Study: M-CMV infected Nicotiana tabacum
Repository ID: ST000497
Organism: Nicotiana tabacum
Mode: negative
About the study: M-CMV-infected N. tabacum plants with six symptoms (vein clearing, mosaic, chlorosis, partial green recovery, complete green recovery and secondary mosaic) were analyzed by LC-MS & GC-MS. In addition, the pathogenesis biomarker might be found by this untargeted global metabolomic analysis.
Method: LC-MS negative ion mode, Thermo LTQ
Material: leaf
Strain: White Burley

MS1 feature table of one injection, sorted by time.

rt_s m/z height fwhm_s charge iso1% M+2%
281 575.3 1.0e3 3 - - -
281 217.1 7.6e2 9 - - -
281 755.3 6.7e2 9 - - -
281 680.5 6.4e2 2 - - -
281 596.9 6.1e2 13 - - -
281 605.1 6.0e2 3 - - -
281 663.5 6.0e2 7 - - -
281 209.0 4.6e3 2 1 21 -
281 250.9 2.5e3 18 - - -
281 280.7 1.1e3 3 - - -
281 712.7 6.2e2 8 - - -
281 808.5 6.1e2 5 - - -
282 568.4 1.0e3 4 - - -
282 491.4 7.0e2 5 - - -
282 378.6 6.7e2 6 - - -
282 662.5 6.6e2 6 - - -
282 696.6 5.7e2 4 - - -
282 160.3 1.4e3 4 - - -
282 590.8 9.8e2 2 - - -
282 334.4 9.8e2 3 - - -
282 344.6 7.4e2 4 - - -
282 833.5 7.1e2 5 - - -
282 649.2 6.3e2 10 1 56 -
282 831.3 5.7e2 9 - - -
283 108.2 1.2e3 8 - - -
283 220.3 1.1e3 10 - - -
283 565.4 7.0e2 2 - - -
283 375.4 6.3e2 4 - - -
283 834.3 6.1e2 11 - - -
283 518.4 6.0e2 3 - - -
283 187.1 4.2e3 3 - - -
283 524.6 2.1e3 3 - - -
283 357.2 1.9e3 5 - - -
283 683.4 1.8e3 6 1 36 -
283 525.3 1.7e3 4 - - -
283 591.3 1.5e3 4 1 38 -
283 697.2 8.1e2 4 - - -
283 337.3 7.0e2 16 - - -
283 843.0 6.2e2 6 - - -
283 675.9 6.1e2 2 - - -
284 714.4 2.0e3 4 - - -
284 671.3 1.6e3 3 - - -
284 599.5 1.5e3 2 1 43 -
284 523.4 1.5e3 4 - - -
284 737.1 1.2e3 3 - - -
284 629.5 1.0e3 5 - - -
284 212.1 9.3e2 30 - - -
284 653.5 8.6e2 4 1 45 -
284 96.1 7.7e2 4 - - -
284 651.6 6.7e2 3 - - -
284 144.3 2.5e3 5 - - -
284 270.3 2.3e3 2 - - -
284 391.1 9.1e2 3 - - -
284 687.1 8.7e2 1 - - -
284 498.7 7.2e2 12 - - -
284 682.8 6.8e2 5 - - -
284 262.4 6.3e2 9 - - -
285 521.3 3.2e3 7 - - -
285 586.2 2.6e3 3 - - -
285 395.2 1.1e3 6 - - -
285 356.1 1.0e3 2 - - -
285 631.3 9.2e2 5 - - -
285 723.3 8.6e2 5 1 68 -
285 478.0 8.4e2 4 - - -
285 398.6 8.3e2 4 - - -
285 820.6 7.5e2 8 - - -
285 388.9 7.2e2 8 - - -
285 412.5 6.1e2 8 - - -
285 421.0 5.8e2 3 - - -
285 333.2 5.7e2 15 - - -
285 504.9 8.6e2 2 - - -
285 387.1 7.7e2 8 - - -
285 726.2 6.3e2 10 - - -
285 803.0 6.2e2 6 - - -
285 753.0 5.9e2 11 - - -
285 630.5 5.8e2 3 - - -
285 502.6 5.7e2 3 - - -
286 305.2 5.1e3 2 1 27 -
286 609.1 2.8e3 2 1 39 -
286 817.3 9.6e2 7 - - -
286 344.3 6.2e2 7 - - -
286 663.0 5.9e2 5 - - -
286 343.4 1.5e3 2 - - -
286 460.8 6.1e2 3 - - -
286 362.4 5.7e2 2 - - -
287 96.3 1.4e3 8 - - -
287 565.2 7.4e2 4 - - -
287 475.3 7.4e2 4 - - -
287 587.4 7.0e2 4 - - -
287 479.4 6.6e2 6 - - -
287 272.7 1.0e3 3 - - -
287 393.1 9.1e2 17 - - -
287 596.4 7.3e2 4 - - -
287 593.2 7.1e2 5 - - -
287 696.7 6.5e2 4 - - -
287 655.5 6.5e2 6 1 67 -
287 729.2 6.3e2 7 - - -
288 88.2 2.7e3 16 - - -
288 634.5 5.9e2 7 - - -
288 483.1 2.2e3 4 - - -
288 548.5 2.1e3 3 - - -
288 632.6 1.7e3 2 - - -
288 561.4 1.4e3 2 1 30 -
288 551.2 7.1e2 7 - - -
288 459.2 6.8e2 2 - - -
288 627.3 6.0e2 16 - - -
289 672.6 2.0e3 4 - - -
289 549.0 1.7e3 6 1 40 -
289 711.4 9.2e2 4 - - -
289 456.5 8.6e2 2 - - -
289 525.0 6.6e2 11 - - -
289 527.8 6.4e2 4 - - -
289 833.8 5.8e2 3 - - -
289 575.3 1.8e3 2 1 42 -
289 343.1 1.0e3 5 - - -
289 695.1 7.5e2 3 - - -
289 417.3 7.4e2 10 - - -
289 618.5 7.3e2 5 - - -
289 520.7 6.1e2 3 - - -
290 371.1 1.6e3 3 - - -
290 913.0 8.3e2 3 - - -
290 707.4 8.3e2 4 - - -
290 503.4 1.6e3 3 - - -
290 469.3 1.2e3 2 - - -
290 819.5 8.7e2 2 - - -
290 629.3 8.4e2 6 - - -
290 493.2 8.0e2 1 - - -
290 563.5 6.5e2 8 - - -
290 759.9 5.8e2 7 - - -
291 671.3 2.0e3 3 - - -
291 251.0 1.9e3 12 1 30 -
291 383.2 9.8e2 4 - - -
291 617.2 9.8e2 3 - - -
291 666.8 7.9e2 4 - - -
291 539.3 7.6e2 6 - - -
291 706.8 7.5e2 8 - - -
291 811.2 7.3e2 3 1 60 -
291 365.0 6.8e2 4 - - -
291 789.4 5.8e2 9 - - -
292 645.5 1.4e3 3 - - -
292 291.1 1.4e3 2 - - -
292 681.2 1.4e3 4 1 48 -
292 334.7 9.9e2 4 - - -
292 272.3 7.5e2 3 - - -
292 670.6 7.4e2 7 - - -
292 637.3 6.4e2 7 - - -
292 387.2 6.3e2 5 - - -
292 489.2 4.4e3 2 1 28 -
292 687.3 1.0e3 9 - - -
292 770.4 7.3e2 8 - - -
292 362.6 6.8e2 5 - - -
293 345.2 2.3e3 5 - - -
293 287.1 1.1e3 4 - - -
293 620.6 8.4e2 3 - - -
293 520.3 6.9e2 3 - - -
293 589.1 2.6e3 2 - - -
293 400.5 9.0e2 6 - - -
293 688.4 8.8e2 7 - - -
293 611.7 8.3e2 4 - - -
293 413.2 8.2e2 8 - - -
293 726.4 6.8e2 6 - - -
293 695.0 6.7e2 2 - - -
293 733.3 6.4e2 5 - - -
294 379.9 2.7e3 2 - - -
294 197.2 2.0e3 3 - - -
294 603.0 1.4e3 3 - - -
294 465.1 8.5e2 4 - - -
294 653.0 6.4e2 2 - - -
294 418.9 6.4e2 7 - - -
294 326.3 6.3e2 10 - - -
294 381.2 3.8e3 2 - - -
294 697.1 3.4e3 3 1 45 -
294 382.2 1.7e3 2 - - -
294 699.2 1.6e3 3 1 43 -
294 719.4 9.8e2 3 1 43 -
294 445.3 9.2e2 3 - - -
294 745.4 8.7e2 7 - - -
294 654.7 8.0e2 4 - - -
294 713.2 6.1e2 6 - - -
294 419.4 6.0e2 3 - - -
294 809.5 5.8e2 5 - - -
294 721.4 5.8e2 4 - - -
295 499.2 2.3e3 2 1 29 -
295 453.4 2.0e3 3 - - -
295 569.0 1.3e3 4 - - -
295 454.5 1.1e3 2 - - -
295 813.2 6.4e2 4 - - -
295 458.9 6.1e2 4 - - -
295 729.8 6.0e2 5 - - -
295 581.3 5.8e2 6 - - -
295 607.3 2.0e3 2 1 41 -
295 397.2 1.4e3 4 - - -
295 813.6 8.7e2 7 - - -
295 440.5 8.3e2 13 - - -
295 703.4 7.8e2 9 - - -
295 639.4 6.7e2 8 1 42 -
295 566.8 6.4e2 5 - - -
295 692.8 6.2e2 5 - - -
295 806.5 6.0e2 4 1 76 -
295 307.3 2.2e3 3 - - -
